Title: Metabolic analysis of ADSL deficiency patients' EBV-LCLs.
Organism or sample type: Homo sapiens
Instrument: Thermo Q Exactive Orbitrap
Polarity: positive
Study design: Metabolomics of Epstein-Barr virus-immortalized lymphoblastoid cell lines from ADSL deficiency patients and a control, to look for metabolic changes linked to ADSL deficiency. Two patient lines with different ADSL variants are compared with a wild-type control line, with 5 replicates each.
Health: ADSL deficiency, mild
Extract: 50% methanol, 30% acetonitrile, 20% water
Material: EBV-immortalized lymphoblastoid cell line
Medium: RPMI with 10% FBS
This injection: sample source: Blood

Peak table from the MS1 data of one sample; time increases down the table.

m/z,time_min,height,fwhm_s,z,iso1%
445.165,20.85,2.1e5,52,-,-
315.158,20.85,1.2e5,51,-,-
212.065,20.85,9.0e4,39,-,-
216.066,20.90,5.2e5,85,-,-
288.225,20.90,3.5e5,208,-,-
236.073,20.90,2.6e5,73,-,-
214.099,20.90,2.3e5,208,-,-
116.002,20.90,1.3e5,147,-,-
139.050,20.90,8.0e4,18,-,-
196.080,20.92,1.5e5,112,-,-
306.254,20.92,1.3e5,190,-,-
177.112,20.96,7.8e4,37,-,-
212.062,20.98,9.9e4,15,-,-
365.207,20.98,8.4e4,22,-,-
159.065,21.00,8.7e4,162,-,-
346.032,21.02,5.3e5,255,1,15
212.087,21.02,2.3e5,101,-,-
215.094,21.04,1.1e5,99,-,-
212.081,21.04,9.9e4,140,-,-
89.107,21.07,8.1e5,76,1,6
212.085,21.07,2.4e5,170,-,-
236.113,21.07,1.9e5,158,-,-
179.107,21.07,1.2e5,62,-,-
152.128,21.07,1.1e5,32,-,-
153.066,21.07,8.4e4,219,-,-
213.094,21.09,1.9e5,205,-,-
223.133,21.09,1.2e5,59,-,-
570.457,21.09,9.6e4,13,-,-
212.112,21.09,8.5e4,43,-,-
267.159,21.11,1.3e5,50,-,-
284.185,21.11,9.1e4,76,-,-
169.122,21.11,8.2e4,45,-,-
344.034,21.13,5.2e5,261,-,-
468.389,21.13,1.7e5,19,-,-
134.081,21.13,1.6e5,177,-,-
512.416,21.13,9.2e4,18,-,-
401.247,21.13,8.8e4,37,-,-
406.222,21.15,1.1e5,25,-,-
239.128,21.15,9.1e4,62,-,-
211.133,21.15,9.1e4,136,-,-
253.143,21.15,8.6e4,97,-,-
482.405,21.17,3.4e5,14,1,26
526.431,21.17,2.1e5,13,1,32
265.143,21.17,9.9e4,48,-,-
282.170,21.17,8.9e4,63,-,-
255.159,21.17,7.8e4,18,-,-
424.363,21.19,2.7e5,15,1,31
540.447,21.19,1.5e5,11,-,-
130.967,21.19,1.3e5,32,-,-
298.165,21.19,1.0e5,23,-,-
241.144,21.19,1.0e5,97,-,-
98.984,21.21,5.3e5,19,-,-
438.379,21.21,4.9e5,11,1,23
496.421,21.21,2.2e5,17,1,33
237.148,21.21,1.2e5,37,-,-
89.060,21.21,9.3e4,111,-,-
240.170,21.21,9.2e4,75,-,-
326.196,21.21,8.4e4,6,-,-
270.170,21.21,8.4e4,50,-,-
139.075,21.21,7.8e4,171,-,-
452.395,21.24,3.0e5,13,1,28
380.337,21.24,2.5e5,15,-,-
225.148,21.24,1.3e5,59,-,-
139.050,21.24,1.2e5,20,-,-
313.191,21.24,1.1e5,23,-,-
209.117,21.24,9.4e4,41,-,-
238.180,21.24,9.3e4,62,-,-
212.149,21.24,8.5e4,18,-,-
138.091,21.24,8.3e4,83,-,-
230.175,21.24,8.1e4,20,-,-
169.086,21.24,8.1e4,238,-,-
305.174,21.24,7.9e4,27,-,-
394.353,21.26,5.4e5,14,1,24
212.103,21.26,1.8e5,140,-,-
316.188,21.26,1.8e5,17,-,-
351.330,21.26,8.3e4,14,-,-
408.368,21.28,3.2e5,14,1,23
288.253,21.28,2.5e5,15,-,-
237.196,21.28,1.7e5,32,-,-
177.055,21.28,1.6e5,212,-,-
318.264,21.28,1.3e5,64,-,-
230.248,21.28,1.2e5,14,-,-
252.159,21.28,9.8e4,92,-,-
300.180,21.28,9.7e4,103,-,-
293.174,21.28,8.6e4,33,-,-
195.138,21.28,8.6e4,45,-,-
272.186,21.28,8.5e4,163,-,-
239.164,21.28,8.5e4,46,-,-
340.212,21.28,8.4e4,20,-,-
226.180,21.28,8.2e4,159,-,-
283.154,21.28,8.2e4,53,-,-
307.190,21.28,8.2e4,51,-,-
237.185,21.28,7.9e4,28,-,-
127.112,21.28,7.8e4,185,-,-
98.984,21.30,4.8e5,28,-,-
251.175,21.30,2.2e5,42,-,-
336.311,21.30,1.7e5,15,-,-
338.196,21.30,1.0e5,20,-,-
233.154,21.30,9.9e4,36,-,-
268.191,21.30,8.7e4,41,-,-
352.212,21.30,8.0e4,36,-,-
350.326,21.32,3.5e5,14,-,-
249.149,21.32,1.2e5,36,-,-
220.133,21.32,8.6e4,55,-,-
99.067,21.32,8.6e4,115,-,-
168.068,21.32,8.4e4,57,-,-
268.154,21.32,8.4e4,160,-,-
197.117,21.34,2.8e5,41,-,-
364.342,21.34,2.4e5,14,-,-
251.164,21.34,1.6e5,50,-,-
224.164,21.34,1.3e5,36,-,-
207.138,21.34,9.0e4,82,-,-
178.107,21.34,7.9e4,232,-,-
151.112,21.36,8.6e4,206,-,-
301.141,21.38,1.1e5,25,-,-
290.186,21.38,1.1e5,15,-,-
289.273,21.38,8.0e4,10,-,-
279.159,21.41,8.6e5,34,-,-
181.122,21.41,1.7e5,43,-,-
205.086,21.41,1.1e5,38,-,-
261.242,21.41,1.0e5,130,-,-
247.227,21.41,8.5e4,57,-,-
209.165,21.41,8.3e4,20,-,-
149.023,21.43,6.0e5,105,-,-
306.300,21.43,1.3e5,15,-,-
214.144,21.43,8.4e4,139,-,-
254.175,21.43,8.3e4,65,-,-
162.112,21.43,8.1e4,29,-,-
211.108,21.43,7.8e4,57,-,-
240.159,21.45,9.7e4,83,-,-
208.170,21.47,1.5e5,23,-,-
139.050,21.47,1.5e5,18,-,-
173.081,21.47,1.4e5,216,-,-
269.175,21.49,8.0e4,93,-,-
200.201,21.51,1.5e5,27,-,-
212.086,21.53,1.5e5,8,-,-
220.169,21.55,1.8e5,18,-,-
292.908,21.55,7.8e4,201,-,-
155.118,21.58,8.7e4,61,-,-
191.164,21.60,8.7e4,353,-,-
247.180,21.62,9.8e4,15,-,-
202.180,21.66,3.7e5,88,-,-
139.123,21.66,1.1e5,34,-,-
139.050,21.68,1.3e5,11,-,-
167.082,21.70,1.3e5,141,-,-
289.252,21.70,8.4e4,17,-,-
98.984,21.79,3.9e5,6,-,-
250.988,21.79,2.1e5,45,-,-
181.170,21.83,2.1e5,20,-,-
288.289,21.83,1.3e5,18,-,-
195.186,21.83,8.6e4,14,-,-
139.050,21.85,1.3e5,28,-,-
237.232,21.94,9.1e4,18,-,-
244.191,21.96,7.9e4,124,-,-
85.051,21.98,1.2e5,85,-,-
98.984,22.06,4.2e5,17,-,-
151.032,22.11,9.2e5,27,1,10
189.997,22.15,9.1e4,93,-,-
98.984,22.17,3.9e5,20,-,-
414.850,22.17,1.0e5,111,-,-
680.479,22.17,9.0e4,75,-,-
139.050,22.36,1.1e5,14,-,-
138.091,22.43,8.7e4,74,-,-
171.102,22.43,7.8e4,106,-,-
212.086,22.72,1.4e5,82,-,-
98.984,22.87,3.8e5,31,-,-
139.050,23.00,1.2e5,29,-,-
315.301,23.00,9.8e4,29,-,-
212.085,23.17,1.3e5,27,-,-
139.050,23.27,1.2e5,14,-,-
214.253,23.30,1.2e5,56,-,-
212.085,23.40,1.1e5,32,-,-
98.984,23.42,3.7e5,47,-,-
212.085,23.49,1.2e5,37,-,-
139.050,23.51,1.2e5,13,-,-
332.331,23.72,1.1e5,50,-,-
212.085,23.97,1.1e5,53,-,-
139.050,24.06,1.3e5,34,-,-
98.984,24.10,3.4e5,19,-,-
139.050,24.25,1.1e5,5,-,-
98.984,24.38,3.4e5,17,-,-
98.984,24.59,3.2e5,8,-,-
98.984,24.74,3.2e5,8,-,-
98.984,24.84,3.0e5,5,-,-
